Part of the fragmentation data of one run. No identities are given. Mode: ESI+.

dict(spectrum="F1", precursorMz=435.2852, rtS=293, peaks=[(139.0499,305),(139.0772,195),(140.0562,154),(203.0309,200),(233.2272,151),(276.1283,192),(406.6857,166),(418.2564,177),(433.1984,156),(435.2859,999)])

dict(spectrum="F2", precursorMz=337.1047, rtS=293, peaks=[(131.0839,317),(212.1239,435),(218.1243,317),(233.0785,347),(245.0682,341),(257.1896,347),(301.1452,394),(321.9746,376),(326.1544,494),(337.1084,999)])

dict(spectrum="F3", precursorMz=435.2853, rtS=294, peaks=[(95.0663,254),(119.0988,195),(127.0796,208),(139.0514,244),(175.1165,238),(180.0838,267),(253.0682,228),(350.8865,234),(411.0391,215),(435.2847,999)])

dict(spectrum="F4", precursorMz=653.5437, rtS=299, peaks=[(228.1277,91),(284.2037,94),(316.2862,87),(338.2661,999),(338.3128,229),(339.2687,211),(340.2787,90),(453.2904,97),(558.6309,89),(577.3061,97)])

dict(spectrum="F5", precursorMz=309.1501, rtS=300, peaks=[(95.0469,605),(127.1109,543),(163.0721,570),(207.0788,596),(209.1120,561),(213.1211,526),(237.1111,570),(290.1936,552),(299.6843,561),(309.1526,999)])

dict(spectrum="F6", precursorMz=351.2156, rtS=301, peaks=[(122.1049,447),(151.1243,422),(163.1508,552),(176.9866,414),(217.0833,463),(252.2339,536),(275.1645,544),(311.1870,422),(349.2275,463),(351.2173,999)])

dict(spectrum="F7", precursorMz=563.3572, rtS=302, peaks=[(180.1744,442),(182.1034,456),(272.0342,456),(294.2477,664),(337.1269,429),(374.1959,463),(451.2316,496),(543.4466,483),(561.2888,449),(561.3551,999)])

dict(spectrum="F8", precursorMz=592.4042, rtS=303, peaks=[(171.1146,727),(227.1290,902),(295.2544,587),(335.1841,579),(365.1451,754),(387.2085,587),(399.2411,666),(439.2760,999),(521.3434,762),(539.3679,639)])

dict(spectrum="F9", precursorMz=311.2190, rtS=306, peaks=[(157.0813,404),(169.0872,411),(219.2061,411),(227.9176,496),(273.1928,559),(275.2025,737),(293.2051,999),(293.2289,559),(302.7168,524),(311.2185,701)])

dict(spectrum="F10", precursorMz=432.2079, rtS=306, peaks=[(133.0650,999),(134.0686,274),(135.0694,261),(139.0498,279),(218.1243,265),(249.1901,287),(253.1977,345),(279.1298,283),(297.1371,804),(327.1784,270)])

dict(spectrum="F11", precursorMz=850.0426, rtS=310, peaks=[(289.0671,404),(293.0793,341),(337.3022,323),(396.2699,358),(519.3032,404),(600.4510,358),(807.9996,999),(808.0615,335),(809.0060,768),(850.0535,433)])

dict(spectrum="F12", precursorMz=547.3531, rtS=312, peaks=[(127.1128,774),(246.1430,912),(267.1597,849),(277.2261,812),(359.1567,799),(386.2782,912),(452.1949,824),(499.2331,874),(544.3785,787),(547.3576,999)])

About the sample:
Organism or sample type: Homo sapiens
Acquired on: maXis
Study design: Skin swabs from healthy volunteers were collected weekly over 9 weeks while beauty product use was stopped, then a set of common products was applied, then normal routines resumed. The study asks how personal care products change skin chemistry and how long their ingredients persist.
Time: week 9
Material: skin swab, Foot
Method: C18 positive ESI, maXis Q-TOF
Clinical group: healthy
Treatment: personal products resumed
Study: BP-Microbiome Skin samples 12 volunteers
